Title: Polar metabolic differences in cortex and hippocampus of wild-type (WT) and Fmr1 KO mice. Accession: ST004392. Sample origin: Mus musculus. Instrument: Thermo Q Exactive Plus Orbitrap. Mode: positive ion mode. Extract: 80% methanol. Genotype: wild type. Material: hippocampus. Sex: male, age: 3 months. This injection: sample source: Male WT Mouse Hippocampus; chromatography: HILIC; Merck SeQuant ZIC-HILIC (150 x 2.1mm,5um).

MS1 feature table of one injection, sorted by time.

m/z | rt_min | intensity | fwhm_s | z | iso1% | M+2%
884.367 | 11.22 | 3.5e5 | 17 | - | - | -
934.885 | 11.22 | 3.2e5 | 9 | 1 | 55 | -
986.055 | 11.22 | 3.1e5 | 10 | 1 | 50 | -
840.199 | 11.22 | 2.7e5 | 10 | 2 | 142 | -
883.947 | 11.22 | 2.5e5 | 17 | - | - | -
935.829 | 11.22 | 2.4e5 | 19 | - | - | -
936.052 | 11.22 | 2.2e5 | 20 | - | - | -
936.221 | 11.22 | 2.2e5 | 19 | - | - | -
97.992 | 11.22 | 2.1e5 | 22 | - | - | -
883.840 | 11.22 | 2.0e5 | 29 | - | - | -
109.849 | 11.22 | 2.0e5 | 23 | - | - | -
109.842 | 11.22 | 1.9e5 | 20 | - | - | -
986.231 | 11.22 | 1.8e5 | 12 | - | - | -
984.467 | 11.22 | 1.8e5 | 19 | - | - | -
934.332 | 11.22 | 1.8e5 | 29 | 2 | 139 | -
985.289 | 11.22 | 1.7e5 | 14 | - | - | -
886.839 | 11.22 | 1.6e5 | 19 | - | - | -
839.748 | 11.22 | 1.6e5 | 20 | 2 | 98 | -
885.156 | 11.22 | 1.5e5 | 10 | - | - | -
103.753 | 11.22 | 1.5e5 | 22 | - | - | -
103.746 | 11.22 | 1.4e5 | 22 | - | - | -
931.606 | 11.22 | 1.4e5 | 16 | - | - | -
109.836 | 11.22 | 1.4e5 | 19 | - | - | -
800.717 | 11.22 | 1.4e5 | 22 | - | - | -
103.765 | 11.22 | 1.3e5 | 20 | - | - | -
986.405 | 11.22 | 1.3e5 | 10 | - | - | -
109.869 | 11.22 | 1.0e5 | 19 | - | - | -
189.151 | 11.22 | 1.0e5 | 19 | - | - | -
103.734 | 11.22 | 9.9e4 | 14 | - | - | -
109.823 | 11.22 | 9.0e4 | 13 | - | - | -
884.894 | 11.25 | 9.4e5 | 26 | - | - | -
884.472 | 11.25 | 6.4e5 | 22 | - | - | -
840.599 | 11.25 | 6.1e5 | 7 | - | - | -
840.399 | 11.25 | 5.7e5 | 20 | - | - | -
987.702 | 11.25 | 5.2e5 | 14 | - | - | -
840.449 | 11.25 | 5.0e5 | 26 | - | - | -
884.420 | 11.25 | 4.5e5 | 22 | - | - | -
932.941 | 11.25 | 4.1e5 | 23 | 2 | 133 | -
884.999 | 11.25 | 3.7e5 | 19 | - | - | -
885.052 | 11.25 | 3.1e5 | 10 | - | - | -
987.936 | 11.25 | 2.9e5 | 16 | - | - | -
988.232 | 11.25 | 2.9e5 | 20 | - | - | -
883.732 | 11.25 | 2.7e5 | 9 | - | - | -
988.173 | 11.25 | 2.6e5 | 9 | - | - | -
233.149 | 11.25 | 2.4e5 | 19 | - | - | -
990.112 | 11.25 | 2.2e5 | 20 | - | - | -
935.276 | 11.25 | 2.2e5 | 16 | - | - | -
886.627 | 11.25 | 2.1e5 | 13 | - | - | -
935.218 | 11.25 | 1.9e5 | 20 | - | - | -
82.014 | 11.25 | 1.6e5 | 43 | - | - | -
930.885 | 11.25 | 1.5e5 | 7 | - | - | -
800.620 | 11.25 | 1.4e5 | 17 | - | - | -
885.263 | 11.25 | 1.3e5 | 12 | - | - | -
103.759 | 11.25 | 1.2e5 | 23 | - | - | -
103.771 | 11.25 | 9.3e4 | 17 | - | - | -
360.069 | 11.25 | 8.8e4 | 12 | - | - | -
884.841 | 11.27 | 9.2e5 | 20 | - | - | -
988.997 | 11.27 | 8.0e5 | 26 | 1 | 36 | 22
989.056 | 11.27 | 6.9e5 | 32 | - | - | -
884.946 | 11.27 | 6.5e5 | 26 | - | - | -
840.499 | 11.27 | 5.2e5 | 12 | - | - | -
130.086 | 11.27 | 4.5e5 | 26 | - | - | -
934.941 | 11.27 | 3.4e5 | 16 | 1 | 58 | -
987.349 | 11.27 | 3.0e5 | 16 | - | - | -
353.003 | 11.27 | 2.8e5 | 25 | - | - | -
985.995 | 11.27 | 2.6e5 | 17 | - | - | -
932.553 | 11.27 | 2.4e5 | 17 | 2 | 143 | -
627.201 | 11.27 | 2.3e5 | 17 | - | - | -
883.628 | 11.27 | 2.3e5 | 25 | - | - | -
840.799 | 11.27 | 2.2e5 | 20 | - | - | -
935.164 | 11.27 | 2.1e5 | 20 | 2 | 98 | -
931.165 | 11.27 | 2.1e5 | 17 | - | - | -
986.112 | 11.27 | 2.0e5 | 20 | - | - | -
984.228 | 11.27 | 1.5e5 | 25 | - | - | -
984.289 | 11.27 | 1.4e5 | 12 | - | - | -
984.937 | 11.27 | 1.4e5 | 10 | - | - | -
882.364 | 11.27 | 1.3e5 | 13 | - | - | -
109.862 | 11.27 | 1.3e5 | 20 | - | - | -
103.740 | 11.27 | 1.2e5 | 20 | - | - | -
319.197 | 11.27 | 1.2e5 | 13 | - | - | -
929.828 | 11.27 | 1.1e5 | 13 | - | - | -
109.829 | 11.27 | 1.0e5 | 19 | - | - | -
932.719 | 11.30 | 4.9e5 | 12 | - | - | -
990.876 | 11.30 | 2.8e5 | 17 | - | - | -
886.891 | 11.30 | 2.4e5 | 19 | - | - | -
991.112 | 11.30 | 2.3e5 | 14 | - | - | -
886.521 | 11.30 | 2.0e5 | 13 | - | - | -
434.985 | 11.30 | 1.9e5 | 17 | - | - | -
884.049 | 11.30 | 1.8e5 | 19 | - | - | -
990.525 | 11.30 | 1.4e5 | 10 | - | - | -
991.351 | 11.30 | 1.4e5 | 17 | - | - | -
882.051 | 11.30 | 1.3e5 | 10 | - | - | -
190.157 | 11.30 | 9.2e4 | 14 | - | - | -
987.643 | 11.32 | 5.2e5 | 33 | - | - | -
989.114 | 11.32 | 5.0e5 | 20 | - | - | -
934.220 | 11.32 | 4.8e5 | 20 | - | - | -
987.819 | 11.32 | 4.5e5 | 12 | - | - | -
800.523 | 11.32 | 3.5e5 | 12 | - | - | -
989.232 | 11.32 | 2.5e5 | 22 | 1 | 70 | 87
885.104 | 11.32 | 2.5e5 | 6 | - | - | -
935.772 | 11.32 | 2.3e5 | 14 | 3 | 119 | -
640.045 | 11.32 | 2.2e5 | 19 | - | - | -
990.817 | 11.32 | 2.2e5 | 17 | - | - | -
800.380 | 11.32 | 1.8e5 | 20 | - | - | -
931.110 | 11.32 | 1.8e5 | 17 | 3 | 159 | -
252.072 | 11.32 | 1.7e5 | 16 | - | - | -
985.762 | 11.32 | 1.6e5 | 14 | - | - | -
939.388 | 11.32 | 1.5e5 | 20 | - | - | -
987.231 | 11.32 | 1.5e5 | 9 | - | - | -
839.597 | 11.32 | 1.2e5 | 17 | - | - | -
144.138 | 11.32 | 1.1e5 | 32 | - | - | -
129.055 | 11.32 | 1.0e5 | 39 | - | - | -
932.775 | 11.34 | 4.5e5 | 25 | - | - | -
527.034 | 11.34 | 3.5e5 | 16 | - | - | -
933.110 | 11.34 | 3.4e5 | 16 | - | - | -
883.682 | 11.34 | 2.2e5 | 17 | - | - | -
884.314 | 11.34 | 2.1e5 | 20 | - | - | -
705.221 | 11.34 | 9.7e4 | 9 | - | - | -
884.525 | 11.37 | 7.7e5 | 23 | - | - | -
933.385 | 11.37 | 3.0e5 | 25 | - | - | -
933.332 | 11.37 | 2.4e5 | 6 | - | - | -
985.110 | 11.37 | 2.0e5 | 6 | - | - | -
989.645 | 11.37 | 1.7e5 | 10 | - | - | -
985.054 | 11.37 | 1.7e5 | 20 | - | - | -
934.608 | 11.37 | 1.7e5 | 23 | 2 | 102 | -
934.720 | 11.37 | 1.4e5 | 22 | 3 | 183 | -
886.999 | 11.37 | 1.4e5 | 12 | - | - | -
984.112 | 11.37 | 1.4e5 | 20 | - | - | -
606.084 | 11.39 | 6.7e5 | 17 | 1 | 18 | -
987.877 | 11.39 | 3.6e5 | 9 | - | - | -
883.892 | 11.39 | 2.0e5 | 22 | - | - | -
931.662 | 11.39 | 1.6e5 | 7 | - | - | -
369.249 | 11.39 | 1.6e5 | 16 | - | - | -
990.699 | 11.39 | 1.6e5 | 22 | - | - | -
800.428 | 11.42 | 2.8e5 | 25 | - | - | -
989.877 | 11.42 | 2.7e5 | 25 | - | - | -
935.995 | 11.42 | 2.4e5 | 17 | - | - | -
984.404 | 11.42 | 2.3e5 | 14 | - | - | -
883.787 | 11.42 | 1.9e5 | 27 | - | - | -
486.063 | 11.42 | 1.6e5 | 13 | - | - | -
985.700 | 11.42 | 1.3e5 | 10 | - | - | -
357.249 | 11.42 | 1.1e5 | 9 | - | - | -
234.077 | 11.42 | 7.7e4 | 9 | - | - | -
191.139 | 11.44 | 3.1e5 | 17 | - | - | -
987.291 | 11.44 | 1.7e5 | 23 | - | - | -
185.128 | 11.44 | 1.3e5 | 16 | - | - | -
800.571 | 11.46 | 1.6e5 | 16 | - | - | -
133.097 | 11.49 | 1.1e6 | 20 | - | - | -
739.732 | 11.49 | 9.7e5 | 13 | - | - | -
652.970 | 11.49 | 5.4e5 | 14 | - | - | -
218.150 | 11.49 | 4.4e5 | 22 | - | - | -
792.569 | 11.51 | 1.1e6 | 16 | - | - | -
693.688 | 11.51 | 9.3e5 | 6 | - | - | -
693.593 | 11.51 | 8.0e5 | 14 | - | - | -
672.575 | 11.51 | 8.0e5 | 12 | - | - | -
716.129 | 11.51 | 7.3e5 | 9 | - | - | -
652.823 | 11.51 | 7.1e5 | 12 | - | - | -
792.748 | 11.51 | 6.2e5 | 20 | - | - | -
887.756 | 11.51 | 6.0e5 | 10 | - | - | -
853.344 | 11.51 | 5.7e5 | 9 | - | - | -
652.999 | 11.51 | 5.2e5 | 4 | - | - | -
964.558 | 11.51 | 5.1e5 | 10 | - | - | -
924.619 | 11.51 | 4.4e5 | 14 | - | - | -
653.029 | 11.51 | 4.3e5 | 16 | - | - | -
693.094 | 11.51 | 3.7e5 | 16 | - | - | -
115.087 | 11.51 | 3.7e5 | 19 | - | - | -
764.792 | 11.51 | 2.4e5 | 6 | 3 | 190 | -
652.444 | 11.51 | 2.2e5 | 9 | - | - | -
792.104 | 11.51 | 1.7e5 | 10 | - | - | -
765.481 | 11.54 | 8.3e5 | 13 | - | - | -
792.533 | 11.54 | 6.9e5 | 14 | - | - | -
821.886 | 11.54 | 6.7e5 | 10 | - | - | -
821.923 | 11.54 | 6.6e5 | 17 | - | - | -
821.812 | 11.54 | 6.4e5 | 16 | - | - | -
887.636 | 11.54 | 6.3e5 | 13 | - | - | -
822.071 | 11.54 | 5.9e5 | 20 | - | - | -
964.732 | 11.54 | 5.3e5 | 10 | - | - | -
887.797 | 11.54 | 5.3e5 | 10 | - | - | -
716.193 | 11.54 | 4.9e5 | 16 | - | - | -
822.147 | 11.54 | 4.5e5 | 9 | - | - | -
853.650 | 11.54 | 4.0e5 | 10 | - | - | -
739.630 | 11.54 | 3.9e5 | 10 | - | - | -
791.962 | 11.54 | 3.8e5 | 12 | 2 | 116 | -
715.482 | 11.54 | 3.8e5 | 20 | - | - | -
716.740 | 11.54 | 3.8e5 | 9 | - | - | -
924.537 | 11.54 | 3.6e5 | 13 | - | - | -
276.155 | 11.54 | 2.6e5 | 14 | - | - | -
714.809 | 11.54 | 2.1e5 | 13 | - | - | -
693.750 | 11.56 | 1.0e6 | 9 | - | - | -
739.932 | 11.56 | 9.6e5 | 16 | - | - | -
765.239 | 11.56 | 9.4e5 | 13 | - | - | -
821.960 | 11.56 | 9.3e5 | 10 | - | - | -
821.998 | 11.56 | 9.1e5 | 10 | - | - | -
792.605 | 11.56 | 9.1e5 | 13 | - | - | -
792.497 | 11.56 | 8.9e5 | 10 | - | - | -
672.666 | 11.56 | 8.7e5 | 12 | - | - | -
715.902 | 11.56 | 8.1e5 | 10 | - | - | -
672.727 | 11.56 | 8.1e5 | 13 | - | - | -
887.556 | 11.56 | 7.9e5 | 9 | - | - | -
693.812 | 11.56 | 7.9e5 | 10 | - | - | -
